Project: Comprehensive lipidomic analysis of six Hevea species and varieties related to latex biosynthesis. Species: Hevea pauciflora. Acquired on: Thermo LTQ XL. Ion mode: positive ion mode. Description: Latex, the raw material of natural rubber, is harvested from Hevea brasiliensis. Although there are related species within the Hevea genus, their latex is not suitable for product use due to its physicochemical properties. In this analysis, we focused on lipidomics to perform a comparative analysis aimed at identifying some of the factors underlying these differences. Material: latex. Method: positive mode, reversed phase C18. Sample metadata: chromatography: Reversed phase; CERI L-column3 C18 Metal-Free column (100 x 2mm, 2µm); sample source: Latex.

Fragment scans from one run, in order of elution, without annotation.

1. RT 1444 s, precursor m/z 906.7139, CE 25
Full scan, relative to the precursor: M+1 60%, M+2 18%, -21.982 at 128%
{"mz": [100.857,103.873,304.253,736.063,756.236,805.506,904.690,906.711], "rel_int": [4,1,1,1,1,1,2,100]}

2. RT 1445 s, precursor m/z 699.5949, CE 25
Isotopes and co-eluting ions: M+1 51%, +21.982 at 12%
{"mz": [105.000,121.028,124.891,147.047,164.022,197.006,228.843,242.762,272.973,283.733,293.810,338.797,348.743,357.281,429.300,547.111,599.233,636.942,647.479,685.674,697.181,699.594], "rel_int": [63,86,11,33,10,11,12,10,12,11,11,11,13,25,33,11,12,11,17,12,45,100]}

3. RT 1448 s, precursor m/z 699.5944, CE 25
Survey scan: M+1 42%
{"mz": [101.908,105.000,107.914,108.034,121.028,121.111,122.016,126.972,147.047,165.058,182.124,192.816,215.123,223.995,255.017,271.131,327.339,424.241,429.301,439.925,445.900,499.718,555.792,647.474,679.679,697.184,697.684,699.594], "rel_int": [10,31,11,9,100,10,10,9,17,14,11,12,10,12,10,10,11,10,25,10,9,12,13,19,30,37,20,80]}

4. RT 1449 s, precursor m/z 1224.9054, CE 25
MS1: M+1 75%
{"mz": [100.048,220.121,225.010,512.682,586.386,1106.667,1129.892], "rel_int": [66,76,58,89,70,76,100]}

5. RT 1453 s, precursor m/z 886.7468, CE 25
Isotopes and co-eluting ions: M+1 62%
{"mz": [121.028,168.064,213.055,242.112,289.266,470.343,554.007,725.706,863.493,884.257], "rel_int": [100,57,71,31,32,37,32,30,33,100]}

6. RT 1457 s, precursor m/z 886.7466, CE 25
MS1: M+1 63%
{"mz": [121.028,152.832,169.951,176.159,185.182,193.901,213.055,330.960,443.963,480.097,835.591,855.495,884.247], "rel_int": [100,39,46,38,54,33,59,34,43,42,37,44,77]}

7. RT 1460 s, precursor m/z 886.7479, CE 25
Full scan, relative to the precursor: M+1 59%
{"mz": [121.028,130.144,184.004,185.795,186.847,197.158,213.052,251.848,279.313,354.105,363.866,407.825,547.889,600.073,627.641,643.945,675.285,714.651,785.640,884.257], "rel_int": [75,41,31,31,31,29,50,31,36,32,35,39,32,32,34,40,31,53,46,100]}

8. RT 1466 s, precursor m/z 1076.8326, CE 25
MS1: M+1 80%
{"mz": [101.939,208.128,248.074,265.251,287.320,325.804,337.273,339.289,381.314,437.813,470.920,603.529,625.126,678.506,740.588,797.729,849.858,1030.641], "rel_int": [35,43,37,66,43,44,100,79,43,42,49,63,50,39,44,43,52,51]}

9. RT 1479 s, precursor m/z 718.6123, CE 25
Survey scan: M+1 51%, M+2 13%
{"mz": [126.068,127.150,168.910,425.473,457.759,656.660,699.200,718.615], "rel_int": [46,44,46,53,46,47,65,100]}

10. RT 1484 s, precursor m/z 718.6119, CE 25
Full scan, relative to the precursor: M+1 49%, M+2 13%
{"mz": [121.029,165.058,168.034,182.014,188.800,213.235,294.306,306.070,423.841,473.546,562.994,618.789,690.957,699.186,718.607], "rel_int": [25,21,20,27,24,20,22,21,22,25,26,21,20,30,100]}

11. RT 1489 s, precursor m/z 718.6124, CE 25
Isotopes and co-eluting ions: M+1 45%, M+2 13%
{"mz": [154.946,197.022,399.181,455.215,537.440,557.033,699.180], "rel_int": [73,93,83,100,95,85,95]}

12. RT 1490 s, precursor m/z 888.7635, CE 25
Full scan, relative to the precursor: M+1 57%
{"mz": [165.146,242.886,283.280,338.943,501.822,505.152,602.130,651.079,831.222,877.125], "rel_int": [79,91,96,89,87,93,100,86,100,84]}

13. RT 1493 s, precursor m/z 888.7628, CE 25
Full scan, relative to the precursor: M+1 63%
{"mz": [157.034,290.808,440.709,575.315,587.087,609.651,885.157], "rel_int": [88,100,86,90,85,90,98]}

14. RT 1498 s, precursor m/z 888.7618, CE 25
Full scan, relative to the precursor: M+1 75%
{"mz": [107.085,109.100,121.101,123.116,135.116,137.132,149.132,149.968,161.132,163.146,175.148,185.103,185.968,203.177,260.114,262.762,373.067,444.770,795.175], "rel_int": [43,68,57,85,71,57,100,29,51,41,37,29,28,39,29,29,28,28,29]}

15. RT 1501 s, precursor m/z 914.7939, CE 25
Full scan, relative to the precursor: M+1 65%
{"mz": [146.153,152.940,155.092,176.167,256.149,263.088,318.862,328.316,422.949,479.741,596.386], "rel_int": [91,72,75,79,75,74,78,83,88,80,100]}

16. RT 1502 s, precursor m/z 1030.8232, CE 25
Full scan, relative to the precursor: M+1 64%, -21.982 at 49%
{"mz": [114.101,141.914,146.125,212.859,221.925,360.061,394.449,515.717,606.382,610.392,622.872,643.486,656.281,666.016,689.575,1030.824], "rel_int": [3,3,3,3,3,3,3,3,3,3,3,3,3,3,3,100]}

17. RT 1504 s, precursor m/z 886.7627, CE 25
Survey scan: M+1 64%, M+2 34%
{"mz": [107.086,109.101,121.028,123.116,135.116,149.132,161.131,213.055,214.787,243.014,361.226,631.820,721.968,740.932,884.251,885.234], "rel_int": [35,62,94,37,56,77,38,60,29,42,30,34,32,42,100,61]}

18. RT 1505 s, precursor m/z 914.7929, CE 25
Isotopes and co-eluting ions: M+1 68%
{"mz": [107.861,109.055,159.902,166.949,168.983,177.159,307.824,327.960,375.903,589.524,757.984,768.769], "rel_int": [84,74,80,85,88,84,91,97,77,98,94,100]}

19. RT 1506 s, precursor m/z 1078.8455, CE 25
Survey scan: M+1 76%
{"mz": [113.910,121.028,167.972,177.978,211.133,259.141,265.251,337.271,339.285,341.304,441.287,443.296,463.305,482.586,633.122,867.119], "rel_int": [34,69,47,43,40,47,61,58,61,78,78,100,46,47,42,42]}

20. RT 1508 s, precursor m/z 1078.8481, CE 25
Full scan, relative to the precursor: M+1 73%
{"mz": [121.028,130.097,188.053,337.270,339.288,341.302,403.243,409.101,420.490,443.289,580.633,583.832,605.548,644.997,658.389,759.206,876.334,1075.486], "rel_int": [59,46,46,70,100,98,56,52,48,69,52,41,78,50,45,44,44,48]}

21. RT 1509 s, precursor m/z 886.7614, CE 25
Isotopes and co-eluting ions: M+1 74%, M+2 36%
{"mz": [110.076,121.028,127.140,185.174,205.196,213.053,359.045,391.264,446.688,542.904,556.856,744.435,767.737,809.730,884.255], "rel_int": [30,85,31,34,27,100,30,28,35,34,29,28,31,36,78]}

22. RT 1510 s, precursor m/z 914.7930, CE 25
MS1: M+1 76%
{"mz": [102.856,131.859,192.949,228.996,331.047,426.986,609.813,702.748,811.326], "rel_int": [75,88,80,78,83,78,87,100,96]}

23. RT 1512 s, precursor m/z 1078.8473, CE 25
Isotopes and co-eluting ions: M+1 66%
{"mz": [120.911,121.028,189.930,309.158,341.303,403.246,443.296,527.049,544.599,553.067,563.858,634.210,714.882,807.405,861.591,1002.049,1022.585,1040.612], "rel_int": [40,59,54,62,81,49,100,58,56,49,53,44,51,50,48,58,51,63]}

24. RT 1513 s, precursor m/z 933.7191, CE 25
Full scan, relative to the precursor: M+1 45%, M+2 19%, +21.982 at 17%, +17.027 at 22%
{"mz": [155.962,200.880,291.231,292.050,347.254,525.583,544.102,625.477,645.211,655.489,663.786,723.486,857.234,933.708], "rel_int": [9,10,100,10,18,9,11,46,8,12,10,11,10,23]}

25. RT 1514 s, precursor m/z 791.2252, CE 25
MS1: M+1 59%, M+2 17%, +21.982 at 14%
{"mz": [121.028,213.054,263.876,300.332,305.847,320.375,363.309,563.554,641.692,789.210,791.224], "rel_int": [78,55,8,9,9,9,8,8,10,30,100]}

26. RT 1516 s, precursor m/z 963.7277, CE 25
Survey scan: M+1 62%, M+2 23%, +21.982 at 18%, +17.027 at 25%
{"mz": [291.231,347.257,655.490,963.725], "rel_int": [100,16,35,21]}

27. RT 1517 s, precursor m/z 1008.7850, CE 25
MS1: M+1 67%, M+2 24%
{"mz": [183.090,183.893,210.196,273.979,291.231,321.175,331.249,347.258,381.786,427.862,508.539,584.216,655.490,726.387,840.177,963.722], "rel_int": [8,8,9,9,100,9,10,16,9,9,12,10,49,10,9,53]}

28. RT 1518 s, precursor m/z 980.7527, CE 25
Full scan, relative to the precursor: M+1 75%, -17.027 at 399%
{"mz": [173.873,291.233,334.296,481.768,649.742,669.249], "rel_int": [50,100,55,73,55,49]}

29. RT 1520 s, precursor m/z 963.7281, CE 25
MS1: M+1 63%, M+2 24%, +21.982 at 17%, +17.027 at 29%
{"mz": [291.231,347.257,655.491,963.726], "rel_int": [100,16,36,24]}

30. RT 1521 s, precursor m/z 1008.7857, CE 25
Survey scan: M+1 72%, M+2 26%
{"mz": [100.105,125.146,139.073,226.982,245.013,291.231,295.091,347.253,550.693,618.576,619.329,655.489,908.128,958.102,963.726], "rel_int": [7,9,7,9,8,100,9,17,8,8,9,52,8,9,53]}

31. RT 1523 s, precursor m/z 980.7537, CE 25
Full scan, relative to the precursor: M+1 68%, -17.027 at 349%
{"mz": [107.849,144.083,224.008,281.147,328.909,725.478,726.987,893.710,894.701], "rel_int": [37,42,61,54,45,45,46,100,65]}

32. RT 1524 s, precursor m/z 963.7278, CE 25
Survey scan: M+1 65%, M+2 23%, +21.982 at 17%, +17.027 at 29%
{"mz": [291.231,347.257,655.490,963.726], "rel_int": [100,16,38,24]}

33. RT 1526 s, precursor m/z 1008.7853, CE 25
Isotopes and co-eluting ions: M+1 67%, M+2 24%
{"mz": [137.991,150.081,286.331,291.230,301.025,420.709,464.192,649.417,655.491,767.441,874.544,893.599,893.697,963.727,980.547], "rel_int": [11,12,12,100,12,14,12,10,46,15,13,10,10,57,14]}

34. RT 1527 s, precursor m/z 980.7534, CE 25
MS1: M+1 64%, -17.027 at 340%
{"mz": [106.992,164.935,291.232,292.231,305.246,315.707,403.279,427.736,529.674,778.434,893.726,894.710,945.243,966.960,975.100,978.742], "rel_int": [20,20,100,42,41,25,21,22,24,21,63,43,24,27,22,33]}

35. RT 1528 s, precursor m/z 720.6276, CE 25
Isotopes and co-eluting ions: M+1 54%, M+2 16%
{"mz": [162.069,262.195,291.240,538.834,579.046,595.284,598.211,720.627], "rel_int": [24,25,32,26,26,27,27,100]}

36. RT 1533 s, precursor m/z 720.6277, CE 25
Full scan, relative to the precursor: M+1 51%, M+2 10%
{"mz": [145.137,162.086,221.058,351.097,361.207,471.035,698.650,704.917,720.636], "rel_int": [49,48,41,51,45,46,55,48,100]}

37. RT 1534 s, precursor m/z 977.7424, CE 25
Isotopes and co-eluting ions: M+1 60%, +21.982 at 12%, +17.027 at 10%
{"mz": [213.055,291.231,305.246,347.256,361.274,655.490,669.506,977.741], "rel_int": [5,100,79,13,11,15,30,77]}

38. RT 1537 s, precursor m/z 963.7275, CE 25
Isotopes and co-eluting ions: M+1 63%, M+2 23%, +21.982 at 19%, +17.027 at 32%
{"mz": [291.231,347.257,655.491,961.822,963.723], "rel_int": [100,15,40,5,21]}

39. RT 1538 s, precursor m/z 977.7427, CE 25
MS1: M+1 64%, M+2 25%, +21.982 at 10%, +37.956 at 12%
{"mz": [213.054,291.231,305.247,347.256,361.272,626.754,655.488,669.506,817.672,977.741], "rel_int": [6,98,77,11,10,4,15,32,4,100]}

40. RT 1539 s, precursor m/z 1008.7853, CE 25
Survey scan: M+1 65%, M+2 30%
{"mz": [186.236,291.233,337.975,346.130,415.221,427.746,509.908,587.371,624.142,777.966], "rel_int": [50,100,59,64,55,66,63,58,69,69]}

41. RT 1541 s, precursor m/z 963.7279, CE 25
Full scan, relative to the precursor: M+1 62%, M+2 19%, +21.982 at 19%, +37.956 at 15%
{"mz": [291.231,347.256,655.491,963.718], "rel_int": [100,14,41,24]}

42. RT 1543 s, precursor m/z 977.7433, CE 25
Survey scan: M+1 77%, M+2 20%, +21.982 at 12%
{"mz": [122.114,213.054,271.129,291.231,305.247,347.260,361.274,420.762,655.495,669.506,747.621,975.691,977.743], "rel_int": [6,14,7,100,69,8,9,6,14,25,7,12,77]}

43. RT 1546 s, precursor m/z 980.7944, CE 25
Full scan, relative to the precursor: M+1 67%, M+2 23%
{"mz": [124.165,190.188,217.903,235.784,291.231,292.234,305.246,306.249,342.205,347.255,370.784,406.030,412.484,563.780,627.495,655.485,670.516,794.435,795.613,854.784,935.732,978.743], "rel_int": [7,6,6,6,100,14,23,13,7,19,7,7,7,7,37,13,13,7,7,8,55,35]}

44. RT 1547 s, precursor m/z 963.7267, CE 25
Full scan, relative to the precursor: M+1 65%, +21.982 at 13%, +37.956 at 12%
{"mz": [291.231,347.257,655.490,963.723], "rel_int": [100,12,31,20]}

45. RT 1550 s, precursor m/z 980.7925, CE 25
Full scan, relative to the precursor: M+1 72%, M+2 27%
{"mz": [102.059,251.034,291.230,292.235,305.246,343.103,350.205,385.807,451.659,569.571,627.494,655.495,684.253,894.093,925.761,935.737,978.732], "rel_int": [8,9,100,14,14,10,10,11,12,8,36,20,10,8,8,42,19]}

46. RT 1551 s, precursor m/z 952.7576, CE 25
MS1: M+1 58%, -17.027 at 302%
{"mz": [136.139,207.953,291.229,313.008,327.779,348.331,349.861,493.949,583.191,862.045,932.442,943.245], "rel_int": [90,90,100,92,89,86,79,81,78,86,98,93]}

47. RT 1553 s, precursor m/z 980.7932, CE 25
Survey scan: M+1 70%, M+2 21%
{"mz": [124.967,162.841,216.758,291.231,292.243,305.247,627.497,819.188,923.310,935.731,978.738], "rel_int": [13,11,12,100,14,19,44,12,12,20,17]}

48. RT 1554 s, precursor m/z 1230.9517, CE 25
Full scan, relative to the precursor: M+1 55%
{"mz": [114.956,167.940,341.303,372.780,457.823,639.133,653.464,728.805,804.300,808.076,1129.882], "rel_int": [63,61,83,73,65,81,60,63,65,66,100]}

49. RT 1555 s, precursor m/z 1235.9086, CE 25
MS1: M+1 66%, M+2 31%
{"mz": [250.791,387.811,585.889,804.140,874.253,876.288,1106.660,1129.911,1177.581,1189.496,1209.334,1235.903], "rel_int": [4,4,4,4,5,5,6,11,5,4,4,100]}

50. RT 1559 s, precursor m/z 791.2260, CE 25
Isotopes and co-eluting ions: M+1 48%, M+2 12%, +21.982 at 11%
{"mz": [104.848,121.028,138.962,191.795,213.054,246.216,378.959,388.712,455.856,697.182,789.208,791.225], "rel_int": [7,92,8,7,56,8,8,7,7,17,30,100]}

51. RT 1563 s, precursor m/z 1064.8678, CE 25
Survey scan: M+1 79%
{"mz": [110.852,128.830,168.119,248.182,258.269,323.348,337.273,339.288,341.303,481.577,601.513,603.534,605.546,699.599,763.092,792.229,793.840,856.189,904.481,958.744], "rel_int": [17,17,16,17,16,18,92,82,100,20,39,52,51,17,16,18,15,25,19,20]}
